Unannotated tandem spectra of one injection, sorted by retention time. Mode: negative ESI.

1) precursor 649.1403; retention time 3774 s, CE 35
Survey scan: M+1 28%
275.2821 | 55; 373.4347 | 125; 399.0635 | 61; 455.6958 | 81; 519.6099 | 150; 570.2908 | 63; 575.3607 | 109; 593.1685 | 46
602.5229 | 107; 603.2931 | 101; 604.2798 | 70; 605.4282 | 1000; 613.4828 | 100; 617.4653 | 96; 630.3848 | 94; 631.6334 | 250

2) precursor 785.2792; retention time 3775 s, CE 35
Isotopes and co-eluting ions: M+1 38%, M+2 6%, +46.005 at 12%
257.0094 | 235; 327.1132 | 130; 420.7325 | 108; 421.4409 | 118; 429.2756 | 103; 454.2866 | 140; 457.3756 | 110; 491.3209 | 583
508.2875 | 170; 509.3090 | 1000; 621.2747 | 136; 655.3072 | 193; 733.2567 | 197; 740.3894 | 189; 741.4473 | 675; 751.3199 | 299
766.2430 | 121; 767.3790 | 706

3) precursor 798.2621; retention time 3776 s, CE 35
257.1803 | 78; 326.1448 | 93; 394.0502 | 73; 438.2303 | 78; 456.3021 | 116; 474.2662 | 87; 488.1694 | 138; 489.6604 | 84
490.3252 | 185; 506.2000 | 86; 508.3716 | 247; 668.3621 | 184; 720.4691 | 132; 736.1397 | 105; 753.4705 | 130; 754.5229 | 1000
779.3001 | 78; 780.3844 | 648

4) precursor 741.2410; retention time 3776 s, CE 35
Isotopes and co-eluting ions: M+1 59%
242.9798 | 86; 309.1056 | 189; 329.3298 | 98; 355.2927 | 95; 363.4344 | 93; 373.1608 | 353; 405.2989 | 342; 407.3192 | 875
415.1844 | 89; 451.3641 | 265; 467.2487 | 167; 619.2404 | 122; 645.3722 | 110; 663.3777 | 140; 679.1813 | 220; 697.3008 | 1000
705.2478 | 102; 723.1683 | 455

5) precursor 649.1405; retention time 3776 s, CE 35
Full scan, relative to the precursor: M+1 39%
602.4135 | 46; 603.2555 | 137; 605.2772 | 1000; 617.0229 | 63; 631.3654 | 116

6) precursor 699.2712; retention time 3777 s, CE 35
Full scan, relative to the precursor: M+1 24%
299.2165 | 61; 308.3315 | 46; 309.1609 | 46; 345.3135 | 79; 351.1170 | 646; 379.3363 | 280; 389.0908 | 55; 423.0562 | 151
441.1912 | 1000; 498.1204 | 57; 547.2031 | 43; 609.2859 | 261; 617.3058 | 41; 637.2761 | 123; 652.8317 | 96; 681.0692 | 81

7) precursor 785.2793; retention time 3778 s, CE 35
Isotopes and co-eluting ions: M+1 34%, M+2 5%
257.0168 | 219; 421.3200 | 216; 439.1996 | 113; 447.2652 | 198; 457.2880 | 190; 465.3141 | 148; 474.6989 | 112; 491.1804 | 571
508.2802 | 230; 509.2526 | 1000; 621.5257 | 133; 655.2102 | 182; 707.4259 | 158; 733.3964 | 180; 741.3803 | 496; 751.2306 | 318
766.7451 | 313; 767.4454 | 514

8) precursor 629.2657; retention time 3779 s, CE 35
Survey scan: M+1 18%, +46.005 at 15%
213.0704 | 44; 257.0583 | 135; 274.2532 | 71; 275.1430 | 300; 353.2565 | 1000; 499.1598 | 47; 597.3645 | 132; 611.1944 | 169

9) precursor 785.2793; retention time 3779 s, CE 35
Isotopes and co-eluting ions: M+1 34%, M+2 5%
257.0623 | 185; 421.2897 | 268; 447.2668 | 249; 491.2746 | 665; 492.3353 | 406; 509.1367 | 1000; 510.3348 | 320; 621.2131 | 173
690.3921 | 154; 707.2418 | 143; 733.1799 | 188; 734.4138 | 149; 741.3790 | 553; 742.4605 | 318; 751.3477 | 217; 752.3143 | 206
767.2386 | 531; 768.3508 | 448

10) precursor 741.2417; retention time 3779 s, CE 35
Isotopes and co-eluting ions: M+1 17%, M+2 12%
242.9982 | 117; 309.1299 | 204; 323.2490 | 103; 355.0079 | 125; 363.2651 | 196; 373.3262 | 162; 405.2318 | 279; 407.1909 | 1000
451.3945 | 132; 619.3020 | 117; 653.3592 | 114; 661.3024 | 168; 663.3472 | 198; 679.3130 | 206; 689.5811 | 116; 697.3329 | 863
707.3860 | 137; 723.2524 | 260

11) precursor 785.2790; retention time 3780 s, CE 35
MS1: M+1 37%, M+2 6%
257.1321 | 217; 387.2397 | 144; 421.3214 | 227; 447.3116 | 252; 475.2587 | 151; 490.2747 | 177; 491.3038 | 728; 508.3406 | 370
509.2918 | 1000; 551.4181 | 166; 621.2318 | 215; 733.2763 | 246; 740.3397 | 153; 741.3453 | 371; 750.3804 | 152; 751.3323 | 446
766.5919 | 295; 767.3161 | 608

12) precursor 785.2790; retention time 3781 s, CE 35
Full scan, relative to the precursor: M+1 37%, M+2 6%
257.1438 | 165; 421.1901 | 196; 447.2519 | 177; 457.2736 | 121; 475.2849 | 108; 491.2629 | 643; 492.2811 | 137; 509.1989 | 1000
510.2931 | 230; 621.3421 | 136; 733.2782 | 189; 734.3576 | 140; 741.3463 | 436; 742.3453 | 241; 751.3950 | 243; 752.4332 | 152
767.2827 | 571; 768.3874 | 415

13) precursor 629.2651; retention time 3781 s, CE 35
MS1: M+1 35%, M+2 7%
257.0193 | 90; 275.1781 | 302; 353.2752 | 1000; 499.4497 | 55; 597.3463 | 110; 610.9788 | 120

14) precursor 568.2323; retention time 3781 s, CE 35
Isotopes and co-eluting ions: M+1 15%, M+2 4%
180.9818 | 69; 257.0671 | 173; 258.1073 | 125; 274.0698 | 54; 275.0743 | 123; 276.1901 | 170; 291.0912 | 47; 292.1606 | 80
309.1510 | 1000; 310.2036 | 803; 490.2256 | 59; 516.5235 | 45; 522.0812 | 108; 550.3188 | 336; 554.3790 | 76

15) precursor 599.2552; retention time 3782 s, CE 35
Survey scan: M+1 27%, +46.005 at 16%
181.0366 | 66; 212.9439 | 49; 257.1485 | 250; 274.2981 | 44; 275.1766 | 584; 321.2744 | 72; 322.1439 | 137; 323.3043 | 132
437.2584 | 58; 549.2930 | 213; 563.2127 | 63; 566.4169 | 101; 567.2966 | 1000; 580.2540 | 55; 581.1546 | 158

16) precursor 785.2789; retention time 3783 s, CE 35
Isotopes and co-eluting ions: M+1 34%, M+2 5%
257.0793 | 146; 421.2460 | 206; 429.1744 | 131; 447.1299 | 237; 491.1351 | 504; 492.2296 | 152; 509.2449 | 1000; 510.3104 | 327
533.3571 | 146; 621.3770 | 190; 655.2533 | 116; 733.3443 | 214; 741.3544 | 322; 742.4485 | 227; 751.4089 | 243; 752.4404 | 198
767.2371 | 448; 768.2974 | 397

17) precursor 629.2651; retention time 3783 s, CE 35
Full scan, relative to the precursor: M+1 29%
257.1440 | 84; 275.0976 | 310; 353.3073 | 1000; 597.1603 | 106; 611.2492 | 165

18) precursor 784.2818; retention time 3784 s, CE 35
257.0683 | 98; 420.2740 | 137; 428.3015 | 99; 446.3097 | 287; 456.3245 | 129; 472.2836 | 107; 474.1857 | 121; 490.2286 | 708
507.5040 | 208; 508.2289 | 1000; 654.3503 | 114; 688.3669 | 117; 706.3495 | 101; 732.4562 | 276; 740.4206 | 581; 750.3783 | 336
765.5046 | 217; 766.3613 | 629

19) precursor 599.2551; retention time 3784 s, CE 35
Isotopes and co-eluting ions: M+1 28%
181.0335 | 51; 257.1678 | 378; 275.0363 | 757; 276.2247 | 62; 309.2683 | 52; 321.3022 | 65; 322.2736 | 99; 323.3483 | 140
437.3080 | 76; 469.2886 | 51; 549.0684 | 161; 563.2751 | 58; 566.4947 | 171; 567.3747 | 1000; 580.0784 | 107; 581.2990 | 150

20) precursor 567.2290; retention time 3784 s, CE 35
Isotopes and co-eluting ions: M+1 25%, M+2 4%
180.9550 | 55; 182.0055 | 41; 226.2718 | 44; 257.3157 | 88; 258.3107 | 57; 275.0406 | 137; 276.3279 | 53; 291.0865 | 73
309.1771 | 1000; 310.1700 | 569; 480.2622 | 52; 522.3768 | 72; 534.3856 | 58; 546.4828 | 44; 549.4678 | 46; 550.1969 | 151

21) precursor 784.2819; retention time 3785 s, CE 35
420.1537 | 251; 428.2159 | 116; 446.3272 | 218; 456.3193 | 129; 472.2332 | 201; 474.2592 | 138; 490.2768 | 700; 507.2134 | 197
508.2101 | 1000; 620.2926 | 209; 688.3984 | 121; 706.4723 | 115; 732.4821 | 249; 739.7344 | 142; 740.4831 | 453; 750.3234 | 354
765.7585 | 134; 766.4448 | 698

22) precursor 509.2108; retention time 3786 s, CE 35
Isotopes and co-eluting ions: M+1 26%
233.0119 | 51; 251.0650 | 1000; 291.2371 | 91; 421.0933 | 53; 463.7117 | 49; 475.4255 | 54; 487.3000 | 41; 491.3054 | 213

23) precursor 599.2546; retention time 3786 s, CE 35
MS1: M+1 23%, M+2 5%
213.0964 | 43; 257.1459 | 295; 275.1742 | 906; 309.2352 | 47; 321.2643 | 89; 322.2455 | 131; 323.2151 | 229; 437.3214 | 115
549.2195 | 143; 563.2292 | 108; 566.4225 | 175; 567.2770 | 1000; 580.2136 | 121; 581.2547 | 282

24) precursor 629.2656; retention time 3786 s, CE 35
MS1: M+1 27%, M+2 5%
257.1124 | 152; 274.9634 | 401; 353.2614 | 1000; 354.2578 | 229; 597.2831 | 79; 598.2298 | 41; 611.1868 | 190; 612.2070 | 80

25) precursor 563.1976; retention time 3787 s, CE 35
269.1819 | 1000; 305.0997 | 48; 311.1708 | 53; 391.3591 | 50; 431.2697 | 237; 443.1739 | 70; 485.2659 | 170; 501.2473 | 65
519.3016 | 162; 545.2390 | 371

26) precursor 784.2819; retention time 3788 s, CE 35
256.2500 | 111; 420.1299 | 158; 446.2887 | 235; 456.2076 | 152; 472.2256 | 124; 474.1373 | 166; 489.3376 | 153; 490.2533 | 523
507.1288 | 152; 508.2600 | 1000; 620.3384 | 163; 688.3483 | 112; 706.4888 | 167; 732.4180 | 207; 740.3764 | 413; 750.3849 | 234
765.2460 | 118; 766.4241 | 718

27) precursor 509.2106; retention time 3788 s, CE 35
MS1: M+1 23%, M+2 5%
181.0982 | 41; 233.1026 | 67; 250.9822 | 1000; 281.2131 | 44; 291.2203 | 103; 379.2455 | 69; 491.2939 | 103

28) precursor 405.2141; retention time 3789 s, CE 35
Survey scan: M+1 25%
121.0060 | 501; 163.1214 | 198; 191.2161 | 176; 205.2392 | 324; 207.0544 | 597; 209.2150 | 302; 233.1599 | 299; 247.2110 | 189
251.1549 | 277; 257.3112 | 444; 274.1951 | 218; 275.2256 | 445; 317.3255 | 187; 325.3462 | 181; 343.4011 | 426; 359.3037 | 636
361.2324 | 1000; 387.3029 | 679

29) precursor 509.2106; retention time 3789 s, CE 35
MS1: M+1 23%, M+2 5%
197.0508 | 57; 234.0544 | 72; 251.2050 | 1000; 252.1577 | 229; 291.2396 | 146; 292.0759 | 53; 313.1504 | 57; 370.4343 | 119
380.3083 | 73; 387.2503 | 68; 403.2975 | 68; 414.4510 | 46; 431.4634 | 60; 449.7717 | 118; 474.2054 | 73; 475.4656 | 73
491.1551 | 88; 492.3753 | 152

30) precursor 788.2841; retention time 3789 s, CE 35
257.1549 | 313; 491.2206 | 593; 492.2002 | 283; 493.2111 | 397; 494.3314 | 281; 509.3105 | 562; 510.3525 | 374; 511.2250 | 780
512.1669 | 212; 657.3791 | 249; 735.5703 | 335; 742.4587 | 235; 743.4539 | 602; 744.4375 | 325; 753.4829 | 314; 754.3968 | 330
769.2780 | 1000; 770.4880 | 582

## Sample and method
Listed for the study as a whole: Petroselinum crispum, blank sample
Acquired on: LTQ-FT (Thermo Fisher Scientific)
Sample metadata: cultivar: Paramount; treatment: cultivation shelf grown, 15N labeled; organism: Petroselinum crispum; tissue: root
Title: LC-MS analysis of parsley
Repository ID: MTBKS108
